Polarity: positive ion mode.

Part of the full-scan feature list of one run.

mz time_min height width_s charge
632.320 6.64 1.4e4 4 1
335.637 6.64 5.7e3 3 2
368.351 6.65 1.6e4 3 -
285.674 6.65 8.6e3 3 1
490.289 6.65 9.3e3 3 -
285.670 6.65 7.9e3 4 -
253.633 6.66 9.6e3 3 2
736.478 6.66 7.9e3 4 1
343.285 6.67 6.1e3 12 -
125.082 6.67 5.5e3 5 -
533.340 6.67 1.3e4 2 -
510.585 6.68 1.6e4 3 -
594.307 6.68 1.2e4 3 1
283.661 6.68 6.7e3 3 -
316.629 6.68 5.3e3 3 -
167.011 6.68 8.2e3 31 -
360.362 6.69 6.0e3 4 1
506.330 6.69 2.3e4 2 1
331.261 6.69 5.0e3 3 -
692.457 6.70 7.9e3 4 1
394.350 6.70 5.3e3 4 -
151.096 6.70 1.1e4 3 -
350.325 6.71 3.3e4 4 1
349.293 6.71 2.0e4 4 -
343.222 6.71 8.1e3 2 -
722.505 6.72 6.8e3 5 1
125.085 6.72 5.7e3 3 -
228.233 6.73 2.1e4 3 -
143.995 6.73 1.1e4 30 -
678.477 6.73 6.9e3 4 1
496.342 6.73 6.9e3 6 -
474.295 6.74 8.0e3 4 1
245.635 6.74 7.8e3 4 2
648.429 6.74 6.5e3 5 1
634.451 6.74 9.0e3 4 -
506.357 6.75 1.3e4 4 -
255.942 6.75 6.2e3 13 -
214.917 6.75 2.2e4 30 -
158.027 6.77 2.5e4 87 -
590.425 6.77 1.0e4 4 1
604.404 6.77 5.7e3 5 -
142.976 6.77 2.0e4 30 -
110.008 6.77 1.2e4 31 -
128.018 6.77 6.1e3 31 -
494.319 6.78 1.3e4 5 1
84.959 6.78 2.1e4 30 -
239.966 6.78 5.4e3 9 -
140.998 6.79 1.3e4 33 -
546.399 6.79 9.8e3 5 1
184.001 6.79 7.4e3 19 -
677.335 6.79 6.3e3 3 1
413.266 6.79 4.9e3 3 -
558.351 6.79 7.0e3 4 -
677.342 6.79 6.0e3 3 1
394.269 6.80 7.9e3 3 1
534.390 6.80 7.2e3 4 -
512.308 6.80 5.6e3 3 -
217.104 6.80 5.5e3 5 -
287.662 6.80 8.7e3 4 2
560.381 6.80 5.0e3 5 1
125.085 6.81 6.5e3 4 -
502.373 6.81 6.1e3 5 1
532.382 6.82 3.7e4 20 1
419.275 6.82 5.6e3 5 -
360.361 6.83 1.8e4 3 1
652.425 6.84 1.7e4 3 1
400.267 6.84 5.6e3 3 -
313.272 6.84 8.0e3 8 -
115.963 6.84 7.3e3 64 -
680.453 6.84 7.2e3 3 1
507.269 6.84 5.9e3 3 1
428.584 6.85 1.7e4 2 -
474.294 6.85 1.1e4 3 -
245.635 6.85 9.8e3 4 2
215.092 6.85 5.4e3 33 -
523.232 6.85 5.3e3 8 -
447.215 6.85 4.8e3 4 -
450.355 6.85 1.4e4 3 -
400.272 6.85 6.6e3 18 -
574.387 6.86 2.3e4 3 1
245.631 6.86 8.2e3 3 -
306.667 6.86 5.6e3 3 2
324.289 6.86 6.9e3 3 1
346.269 6.86 6.4e3 3 1
496.369 6.86 5.1e3 2 -
494.356 6.87 6.6e3 2 1
479.260 6.88 9.4e3 3 -
520.271 6.88 8.1e3 4 -
504.306 6.88 2.0e4 4 1
260.638 6.88 1.6e4 5 2
285.241 6.88 8.8e3 3 -
477.230 6.88 6.3e3 4 -
780.548 6.89 5.3e3 19 -
375.249 6.89 8.5e3 8 -
282.164 6.90 8.0e3 4 -
353.267 6.90 5.5e3 3 -
281.662 6.90 2.9e4 4 2
608.323 6.90 8.5e3 4 1
524.606 6.90 6.4e3 2 -
312.361 6.92 7.0e3 3 -
185.113 6.93 6.1e3 30 -
225.911 6.94 9.4e3 29 -
734.573 6.94 5.8e3 2 -
371.765 6.94 8.4e3 15 -
400.379 6.94 7.1e3 3 1
184.984 6.95 7.1e3 30 -
412.776 6.95 5.8e3 17 -
399.769 6.96 1.6e4 28 2
478.328 6.96 1.5e4 6 1
99.512 6.96 7.8e3 30 -
234.040 6.96 5.0e3 20 -
134.116 6.96 5.1e3 31 -
343.284 6.97 9.6e3 4 -
372.270 6.97 8.6e3 9 2
309.204 6.97 7.6e3 3 -
413.272 6.97 6.0e3 24 1
627.533 6.97 5.6e3 31 1
574.386 6.98 1.2e4 3 1
217.104 6.98 5.9e3 7 -
450.289 6.98 4.9e3 15 -
480.404 6.99 5.6e3 4 1
387.205 6.99 1.2e4 3 -
546.484 6.99 9.3e3 9 1
191.617 6.99 4.8e3 4 2
285.241 7.00 2.9e4 3 1
441.190 7.00 7.9e3 2 1
171.105 7.00 6.5e3 3 -
425.426 7.00 5.3e3 2 -
727.568 7.00 2.9e4 2 1
804.549 7.00 1.7e4 2 1
411.762 7.00 1.4e4 3 2
448.288 7.00 1.3e4 3 -
867.545 7.00 1.3e4 3 1
828.546 7.00 1.0e4 3 1
572.367 7.00 8.3e3 2 -
830.561 7.00 6.6e3 2 1
798.536 7.00 5.7e3 2 -
279.612 7.00 5.7e3 4 -
403.231 7.00 5.7e3 3 -
778.534 7.00 5.4e3 2 -
781.554 7.00 5.4e3 3 -
893.552 7.00 5.2e3 2 -
768.580 7.00 4.9e3 3 -
329.159 7.00 4.9e3 3 -
566.276 7.02 1.9e4 3 1
550.386 7.02 1.3e4 3 1
494.313 7.02 8.9e3 4 -
832.579 7.02 7.5e3 3 -
529.252 7.02 6.5e3 3 -
583.270 7.02 6.0e3 3 -
302.616 7.02 5.9e3 4 -
461.263 7.02 4.1e4 4 1
538.243 7.02 3.1e4 3 1
504.533 7.02 2.9e4 3 -
273.163 7.02 1.7e4 4 -
261.650 7.02 1.3e4 2 -
500.245 7.02 1.2e4 4 -
520.772 7.02 9.2e3 3 -
760.931 7.02 8.1e3 3 1
512.284 7.02 8.0e3 2 -
252.653 7.02 7.2e3 3 2
270.144 7.02 6.7e3 4 -
271.984 7.02 6.0e3 3 -
459.219 7.02 5.4e3 4 -
958.542 7.02 4.8e3 3 -
310.310 7.03 4.2e4 4 -
464.531 7.03 2.4e4 3 -
985.609 7.03 1.6e4 3 1
518.256 7.03 1.3e4 4 -
421.270 7.03 1.1e4 4 1
940.531 7.03 5.4e3 3 1
503.290 7.03 5.1e3 2 -
424.772 7.03 9.2e3 4 -
781.949 7.03 8.6e3 3 2
329.267 7.03 4.8e3 4 -
541.295 7.04 1.2e4 3 2
237.222 7.04 5.7e3 4 -
514.332 7.04 3.2e4 3 2
531.308 7.04 1.9e4 3 2
533.306 7.04 8.7e3 3 2
522.556 7.04 4.9e3 2 -
445.793 7.05 1.2e4 3 2
794.991 7.05 9.2e3 3 2
500.800 7.05 8.2e3 3 -
491.797 7.05 5.6e3 4 -
525.019 7.05 3.9e4 2 -
177.957 7.05 5.9e3 6 -
272.659 7.05 5.7e3 4 -
805.025 7.06 4.1e4 2 2
282.673 7.06 3.4e4 4 -
535.862 7.06 2.7e4 3 2
184.074 7.06 2.6e4 4 -
294.189 7.06 2.1e4 4 2
528.918 7.06 1.8e4 4 -
273.674 7.06 1.6e4 3 -
311.164 7.06 1.1e4 3 2
291.169 7.06 1.0e4 5 -
527.601 7.06 9.9e3 3 -
281.968 7.06 5.9e3 2 -
814.008 7.06 5.3e3 3 2
